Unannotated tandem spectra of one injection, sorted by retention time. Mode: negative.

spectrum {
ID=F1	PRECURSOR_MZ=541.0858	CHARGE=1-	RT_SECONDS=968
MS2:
497.095 (100)
213.014 (78)
217.018 (15)
257.004 (9)
195.023 (6)
296.242 (4)
142.046 (4)
521.003 (4)
182.978 (4)
225.963 (4)
321.068 (4)
96.959 (4)
92.934 (3)
}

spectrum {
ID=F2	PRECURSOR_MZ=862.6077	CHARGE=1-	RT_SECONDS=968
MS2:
218.928 (100)
213.014 (90)
252.991 (43)
113.083 (41)
110.099 (39)
}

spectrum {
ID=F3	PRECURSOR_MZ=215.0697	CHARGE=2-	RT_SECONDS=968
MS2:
194.986 (100)
166.992 (61)
128.995 (43)
61.006 (41)
195.005 (39)
167.009 (20)
125.872 (20)
182.857 (17)
70.268 (17)
}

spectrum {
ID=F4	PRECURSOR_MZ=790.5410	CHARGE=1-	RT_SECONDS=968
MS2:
61.005 (100)
106.904 (40)
136.993 (40)
188.880 (40)
77.067 (33)
}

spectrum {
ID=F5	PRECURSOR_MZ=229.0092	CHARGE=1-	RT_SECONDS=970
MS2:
229.009 (100)
}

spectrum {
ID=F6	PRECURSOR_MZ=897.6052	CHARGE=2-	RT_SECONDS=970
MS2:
215.562 (100)
227.201 (43)
783.491 (22)
565.814 (19)
195.435 (15)
}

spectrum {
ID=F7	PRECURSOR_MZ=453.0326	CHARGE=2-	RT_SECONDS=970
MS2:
453.035 (100)
213.014 (48)
143.011 (22)
217.191 (19)
217.215 (13)
60.722 (13)
112.985 (10)
124.590 (9)
66.090 (9)
295.853 (9)
289.785 (8)
119.555 (8)
234.999 (8)
72.022 (7)
195.788 (7)
}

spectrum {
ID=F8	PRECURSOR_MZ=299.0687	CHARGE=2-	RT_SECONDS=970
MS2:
257.022 (100)
278.986 (51)
299.069 (44)
216.028 (27)
253.254 (12)
60.799 (7)
259.001 (6)
116.995 (6)
232.987 (6)
204.987 (6)
255.366 (6)
302.232 (5)
250.996 (5)
88.943 (5)
168.400 (5)
208.537 (5)
267.054 (5)
181.684 (5)
}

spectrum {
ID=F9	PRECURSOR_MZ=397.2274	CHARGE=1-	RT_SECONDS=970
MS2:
397.226 (100)
96.959 (56)
216.025 (42)
216.000 (17)
356.978 (10)
376.981 (10)
299.742 (8)
}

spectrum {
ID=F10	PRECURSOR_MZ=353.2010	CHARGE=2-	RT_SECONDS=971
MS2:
353.201 (100)
96.959 (31)
302.189 (6)
61.007 (6)
293.180 (3)
266.986 (3)
332.973 (3)
95.187 (3)
75.091 (3)
307.217 (3)
127.786 (2)
141.205 (2)
61.460 (2)
59.082 (2)
}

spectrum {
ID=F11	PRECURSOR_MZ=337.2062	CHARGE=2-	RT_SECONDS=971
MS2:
337.206 (100)
96.959 (27)
316.982 (23)
266.987 (7)
61.007 (6)
296.988 (5)
155.285 (4)
276.988 (4)
221.687 (4)
81.279 (4)
138.472 (4)
}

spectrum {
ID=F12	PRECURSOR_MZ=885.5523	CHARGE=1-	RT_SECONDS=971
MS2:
703.453 (100)
775.175 (82)
430.149 (73)
537.822 (71)
80.949 (65)
}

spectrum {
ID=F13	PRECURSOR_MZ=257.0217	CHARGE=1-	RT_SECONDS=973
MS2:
213.014 (100)
257.021 (62)
216.990 (36)
61.007 (19)
228.989 (17)
236.997 (16)
92.995 (15)
180.006 (12)
161.205 (11)
190.991 (11)
207.038 (10)
}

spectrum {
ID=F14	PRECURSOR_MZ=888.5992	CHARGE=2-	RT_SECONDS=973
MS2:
227.202 (100)
888.590 (34)
1056.190 (28)
380.399 (28)
1489.123 (27)
171.726 (22)
137.769 (20)
135.508 (20)
}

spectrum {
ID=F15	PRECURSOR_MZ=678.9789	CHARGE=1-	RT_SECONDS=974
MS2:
166.992 (100)
314.987 (22)
678.977 (22)
61.008 (5)
61.011 (4)
237.728 (3)
313.835 (3)
177.074 (3)
}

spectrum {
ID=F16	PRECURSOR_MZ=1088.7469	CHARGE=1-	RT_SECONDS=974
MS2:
197.129 (100)
155.082 (69)
302.189 (69)
186.124 (57)
143.119 (46)
256.203 (46)
1088.749 (42)
562.032 (41)
960.042 (39)
325.179 (37)
144.103 (36)
101.071 (33)
}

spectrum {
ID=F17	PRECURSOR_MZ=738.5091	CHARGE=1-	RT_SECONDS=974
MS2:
61.017 (100)
75.238 (50)
78.769 (50)
61.262 (42)
}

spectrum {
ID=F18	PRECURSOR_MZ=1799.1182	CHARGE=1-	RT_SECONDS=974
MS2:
158.924 (100)
1799.134 (84)
713.513 (77)
794.890 (52)
1048.948 (51)
345.827 (47)
}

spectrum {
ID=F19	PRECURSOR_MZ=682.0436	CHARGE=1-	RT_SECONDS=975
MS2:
453.034 (100)
61.009 (59)
682.052 (47)
61.006 (40)
213.015 (35)
300.970 (32)
613.197 (31)
501.388 (28)
153.200 (28)
533.270 (25)
}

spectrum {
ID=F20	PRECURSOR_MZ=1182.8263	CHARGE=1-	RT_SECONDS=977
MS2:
197.129 (100)
256.202 (87)
110.918 (74)
114.050 (72)
}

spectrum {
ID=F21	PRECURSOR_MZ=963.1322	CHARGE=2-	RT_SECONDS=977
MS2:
227.202 (100)
210.017 (76)
849.021 (55)
1670.822 (43)
703.806 (40)
223.063 (37)
502.263 (36)
372.307 (31)
143.998 (31)
}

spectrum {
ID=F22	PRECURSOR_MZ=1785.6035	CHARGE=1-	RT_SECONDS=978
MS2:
539.445 (100)
557.455 (75)
712.954 (47)
495.457 (39)
429.945 (34)
269.527 (34)
246.422 (31)
223.919 (31)
126.722 (30)
}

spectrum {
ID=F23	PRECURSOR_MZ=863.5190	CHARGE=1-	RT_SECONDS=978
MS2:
216.887 (100)
213.015 (64)
453.736 (28)
132.117 (26)
85.957 (25)
}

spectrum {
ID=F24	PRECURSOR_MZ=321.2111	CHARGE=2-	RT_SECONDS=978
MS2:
321.210 (100)
96.959 (50)
216.861 (9)
300.991 (8)
254.985 (5)
280.985 (4)
272.998 (3)
60.736 (3)
170.335 (3)
129.186 (2)
77.556 (2)
}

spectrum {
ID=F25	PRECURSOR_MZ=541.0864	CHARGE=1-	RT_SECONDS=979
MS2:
497.097 (100)
213.014 (73)
195.023 (8)
217.031 (6)
217.009 (6)
497.178 (6)
328.165 (4)
480.980 (4)
134.905 (4)
}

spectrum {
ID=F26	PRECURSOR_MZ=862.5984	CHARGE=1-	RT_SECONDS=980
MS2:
218.918 (100)
218.940 (77)
213.015 (73)
415.231 (57)
294.316 (54)
226.833 (41)
}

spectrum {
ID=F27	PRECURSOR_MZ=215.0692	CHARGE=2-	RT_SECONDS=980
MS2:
194.989 (100)
166.991 (63)
182.858 (37)
60.835 (34)
195.006 (34)
125.872 (33)
128.995 (23)
116.995 (23)
55.143 (23)
230.159 (22)
137.124 (20)
66.562 (19)
169.025 (19)
98.284 (18)
}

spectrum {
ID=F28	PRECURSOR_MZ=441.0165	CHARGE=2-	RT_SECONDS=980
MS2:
441.017 (100)
215.641 (29)
96.959 (18)
60.833 (12)
468.590 (7)
349.637 (6)
289.868 (6)
94.298 (6)
177.487 (6)
113.291 (6)
95.119 (5)
102.474 (5)
55.426 (5)
}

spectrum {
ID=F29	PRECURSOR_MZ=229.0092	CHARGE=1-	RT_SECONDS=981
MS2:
229.009 (100)
}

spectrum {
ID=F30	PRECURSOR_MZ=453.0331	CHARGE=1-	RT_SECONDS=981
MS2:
453.035 (100)
213.014 (58)
143.011 (27)
61.009 (19)
112.985 (14)
258.141 (9)
205.101 (8)
}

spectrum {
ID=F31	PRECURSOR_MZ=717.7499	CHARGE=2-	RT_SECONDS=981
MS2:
61.009 (100)
61.006 (63)
141.118 (62)
164.310 (61)
213.989 (58)
152.775 (58)
65.392 (56)
60.277 (56)
61.251 (56)
78.912 (51)
}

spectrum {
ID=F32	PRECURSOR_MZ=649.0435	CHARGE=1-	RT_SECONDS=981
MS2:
649.047 (100)
217.191 (41)
76.102 (13)
177.859 (12)
435.025 (12)
80.072 (10)
362.052 (10)
103.946 (10)
112.845 (10)
}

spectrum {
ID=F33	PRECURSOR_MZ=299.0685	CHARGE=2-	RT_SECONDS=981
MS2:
257.021 (100)
299.068 (61)
278.984 (56)
217.186 (23)
213.015 (13)
238.993 (8)
253.253 (7)
259.001 (7)
145.852 (7)
60.721 (6)
83.684 (6)
58.261 (6)
314.590 (6)
60.718 (6)
232.983 (6)
57.441 (5)
70.899 (5)
56.272 (5)
78.921 (5)
}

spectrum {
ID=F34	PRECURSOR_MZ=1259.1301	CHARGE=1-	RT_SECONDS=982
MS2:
216.034 (100)
1259.120 (67)
150.109 (23)
852.682 (21)
188.931 (20)
641.556 (19)
482.243 (19)
133.028 (18)
}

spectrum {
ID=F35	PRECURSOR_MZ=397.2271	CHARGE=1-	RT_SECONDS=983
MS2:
397.226 (100)
96.959 (34)
61.013 (13)
142.863 (8)
256.781 (7)
}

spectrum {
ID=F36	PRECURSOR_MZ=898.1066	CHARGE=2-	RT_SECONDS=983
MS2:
227.201 (100)
309.999 (32)
548.297 (32)
221.817 (30)
181.856 (29)
231.474 (29)
617.888 (28)
798.318 (28)
303.346 (27)
245.377 (27)
179.245 (24)
}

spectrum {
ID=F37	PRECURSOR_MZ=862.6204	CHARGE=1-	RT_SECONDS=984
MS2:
61.007 (100)
213.013 (84)
61.010 (54)
}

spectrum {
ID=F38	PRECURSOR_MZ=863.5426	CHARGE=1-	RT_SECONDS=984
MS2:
213.014 (100)
61.005 (63)
367.022 (35)
825.186 (30)
212.020 (28)
}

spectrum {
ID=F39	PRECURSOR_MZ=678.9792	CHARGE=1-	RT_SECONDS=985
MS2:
166.992 (100)
314.987 (16)
678.981 (11)
61.009 (9)
302.188 (8)
337.146 (5)
443.048 (4)
105.961 (4)
61.890 (4)
}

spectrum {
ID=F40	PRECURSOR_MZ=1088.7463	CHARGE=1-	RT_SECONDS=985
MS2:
197.130 (100)
217.927 (83)
155.082 (61)
893.620 (44)
143.118 (44)
256.202 (42)
186.124 (27)
185.235 (26)
}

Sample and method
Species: Mus musculus
Acquired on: Thermo Q Exactive HF-X Orbitrap
Run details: method: reversed phase C18 lipidomics, positive/negative switching; extract: water/methanol/MTBE liquid-liquid partition; material: liver; genotype: wild type; strain: C57BL/6J; experimental factor(s): p53 +/+
Project: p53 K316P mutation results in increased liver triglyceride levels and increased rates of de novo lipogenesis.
